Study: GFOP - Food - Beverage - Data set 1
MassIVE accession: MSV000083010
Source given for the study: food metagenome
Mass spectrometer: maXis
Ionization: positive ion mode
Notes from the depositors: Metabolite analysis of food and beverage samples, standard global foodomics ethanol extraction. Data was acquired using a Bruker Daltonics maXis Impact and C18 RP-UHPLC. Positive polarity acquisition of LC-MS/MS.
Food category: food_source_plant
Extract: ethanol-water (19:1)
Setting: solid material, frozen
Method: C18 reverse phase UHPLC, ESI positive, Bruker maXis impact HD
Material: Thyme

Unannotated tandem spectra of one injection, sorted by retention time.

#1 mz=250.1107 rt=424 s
172.951 100
136.931 85
154.941 81
190.961 73
218.995 57
200.983 45
182.973 29
118.921 25
133.065 18
164.961 11
246.988 9
93.070 7
210.966 6
137.057 6
107.087 6
237.005 6
91.056 5

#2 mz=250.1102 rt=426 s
136.931 100
154.942 95
190.963 88
172.953 85
218.994 59
200.983 56
118.917 26
182.973 22
164.963 11
208.975 11
91.054 10
210.969 10
193.122 8
237.009 8
228.979 8
192.956 8
246.985 7
81.069 6
79.056 5
106.073 5

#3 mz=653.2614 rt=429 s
337.104 100
621.235 34
561.212 23
338.110 16
622.234 15
623.248 12
562.225 9
548.212 7
591.222 5
562.192 4

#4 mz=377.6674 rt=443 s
243.120 100
245.117 52
236.112 41
258.128 32
252.126 22
266.121 18
231.121 17
237.122 13
221.089 12
249.118 12
228.098 10
250.110 10
244.122 9
229.122 9
257.123 9
222.115 9
238.125 6

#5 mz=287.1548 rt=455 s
180.080 100
181.086 34
198.110 5
271.120 4
182.093 4
180.038 3

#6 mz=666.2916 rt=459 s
605.239 100
545.217 67
606.241 44
573.212 33
546.222 25
574.217 12
622.029 11
607.245 11
529.223 10
499.207 7
500.208 5
527.212 5
547.219 4
555.203 4
623.037 4
473.204 3
530.221 3
575.213 3
517.210 3
501.222 3
474.209 2
608.247 2
501.187 2
621.249 2
576.220 2

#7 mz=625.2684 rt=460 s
622.029 100
623.031 23
540.006 12
477.990 4
558.017 4
475.992 2
393.970 2
415.972 2
455.987 2

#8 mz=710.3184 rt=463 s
591.259 100
592.263 49
531.240 32
559.232 29
532.242 9
560.235 7
593.264 6
515.243 5
561.247 3
485.239 2
533.245 2
459.226 2

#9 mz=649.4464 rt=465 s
649.450 100
337.104 36
338.104 4
614.305 4
615.305 3

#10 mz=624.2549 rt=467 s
622.029 100
540.006 9
605.240 4
624.254 4
477.989 3
545.217 3
558.017 3

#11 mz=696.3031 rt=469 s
591.262 100
693.479 61
605.241 43
592.261 39
531.240 38
559.232 31
694.478 29
560.233 16
573.213 12
606.245 12
532.248 11
545.216 10
593.265 10
635.272 7
693.282 6
546.223 6
515.254 5

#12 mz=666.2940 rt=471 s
605.241 100
545.222 66
606.245 50
573.215 28
546.224 25
574.214 20
622.031 20
607.246 14
547.226 9
663.463 6
499.203 6
555.206 6
527.202 5
597.240 5
529.228 4
664.472 4
666.301 4
556.214 4
517.232 4

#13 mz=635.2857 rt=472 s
635.286 100
607.259 57
575.264 40
547.235 22
576.268 16
608.260 12
573.249 6
579.222 5
548.232 4
475.216 4
589.242 4
534.226 4
447.218 3
577.275 3
548.273 3
603.244 3
473.205 3
552.240 3
487.213 2
476.221 2
501.227 2
519.236 2
474.211 2
633.422 2
633.269 2
574.258 2
454.172 2
605.248 2
621.251 2
607.158 2
609.271 2
515.189 2
519.212 2
489.212 2
580.295 2

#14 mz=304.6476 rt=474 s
243.121 100
245.118 50
236.112 44
231.120 33
229.123 23
222.115 22
214.099 21
221.090 16
237.122 15
228.094 15
249.121 14
258.125 13
266.125 12
217.120 12
229.101 11
209.107 11
201.093 11
207.091 9
200.084 9
235.110 9
244.114 8
215.107 8
257.114 8
227.089 7
252.124 7
202.097 7
223.117 6
208.100 6
238.130 6
246.119 6
220.099 6
206.087 5
216.100 5

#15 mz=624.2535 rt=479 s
622.029 100
540.006 10
605.240 7
545.218 6
624.253 4
558.017 4
477.990 4
573.214 4
606.242 3
393.971 2
546.222 2
475.993 2

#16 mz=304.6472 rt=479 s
243.120 100
236.112 56
245.118 46
229.123 26
231.120 26
222.114 24
221.092 24
249.120 19
214.098 18
228.096 17
258.124 17
237.118 16
207.091 16
215.105 11
200.083 11
235.107 10
217.120 8
266.123 8
201.094 7
208.100 7
230.097 7
244.124 7
257.116 6
252.124 6
203.107 6
234.099 6
216.112 6
227.095 5
213.094 5
223.083 5
194.085 4
238.121 4

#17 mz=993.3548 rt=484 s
993.358 100
633.271 25
639.406 14
991.568 14
634.274 12
961.333 11
799.298 11
831.317 8
962.332 5
640.403 5
573.246 5
800.303 4
933.345 3
602.257 3
934.339 3
801.301 3
591.267 3
534.240 3
635.274 3
163.035 2
832.328 2
963.333 2
813.313 2
814.312 2
753.303 2
771.294 2
574.255 2
601.256 2
474.210 2
535.234 2

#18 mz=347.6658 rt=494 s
243.121 100
245.119 49
236.110 43
229.120 23
221.087 21
231.122 19
258.125 18
235.103 14
266.122 14
214.100 14
237.117 14
222.115 12
249.123 11
244.124 11
87.043 11
252.125 10
208.101 8
228.099 8
238.126 7
216.098 6
257.117 6
217.121 6
104.070 5
209.108 5

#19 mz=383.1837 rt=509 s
243.119 100
130.050 56
237.120 39
245.118 34
236.111 28
266.122 21
244.127 16
229.130 14
84.047 12
238.126 11
231.121 9
257.116 9
273.134 8
207.090 7
380.368 7
147.075 7
320.328 6
229.104 6
222.110 6
221.110 5
214.090 5

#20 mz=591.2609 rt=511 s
589.430 100
411.364 35
412.369 15
411.309 3
531.239 3
429.371 3
591.254 2

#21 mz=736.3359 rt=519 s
633.272 100
573.250 65
634.275 42
574.253 34
601.249 14
635.276 13
609.268 9
335.256 6
575.257 6
473.196 5
610.277 5
602.250 4
633.135 3
487.213 2

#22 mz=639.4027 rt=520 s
639.405 100
581.360 30
582.365 14
509.253 8
547.343 8
533.325 4
637.296 4
475.281 4
489.299 4
636.287 3
637.388 3
510.253 2
490.304 2
548.351 2
621.406 2
577.275 2
583.359 2
534.324 2
391.312 1
503.241 1

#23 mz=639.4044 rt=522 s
639.403 100
509.255 57
581.362 34
582.369 15
510.261 14
581.243 7
489.298 6
597.276 6
637.282 6
533.325 5
577.254 5
636.280 4
547.346 4
509.167 4
537.251 4
554.258 4
583.361 4
637.379 4
621.395 4
181.121 4
582.249 3
515.384 3
511.266 3
548.343 3
576.258 2
337.108 2
534.326 2
453.223 2
609.234 2

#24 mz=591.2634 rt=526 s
591.262 100
531.240 7
532.246 5
589.246 4
533.250 2
487.249 2
488.255 1
473.236 1
503.249 1

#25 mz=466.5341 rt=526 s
466.534 100
341.306 17
183.040 6
288.058 3
98.985 3
339.287 3

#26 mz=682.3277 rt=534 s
682.323 100
650.296 28
622.299 22
365.134 15
651.303 13
579.297 11
590.274 11
571.472 10
563.291 10
591.275 8
623.307 8
580.298 8
337.106 6
581.292 5
572.476 5
547.274 5
641.293 4
512.288 3
564.299 3
562.286 3
652.317 3
548.272 3
517.260 3

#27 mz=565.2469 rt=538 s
537.251 100
565.245 80
492.218 45
538.253 39
493.223 17
509.257 12
521.257 8
475.217 7
539.252 6
449.194 6
436.222 5
508.215 5
522.252 5
464.221 4
519.245 3
145.101 3
463.210 3
437.233 3
476.216 3
494.220 3
477.232 3
435.187 3
510.260 2
491.245 2
547.230 2
121.102 2

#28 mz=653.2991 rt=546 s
565.246 100
653.299 46
566.249 39
607.258 8
567.253 7
594.286 5
521.257 4
503.246 4
608.261 3
595.290 2

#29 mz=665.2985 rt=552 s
573.252 100
633.272 71
574.256 36
634.275 31
601.247 23
575.262 21
635.283 14
665.298 10
602.248 8
576.269 7
487.211 5
636.287 4
603.257 4
473.200 4
545.228 3
527.217 3
499.214 2
529.228 2
605.278 2

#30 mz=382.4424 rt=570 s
382.444 100
382.350 3
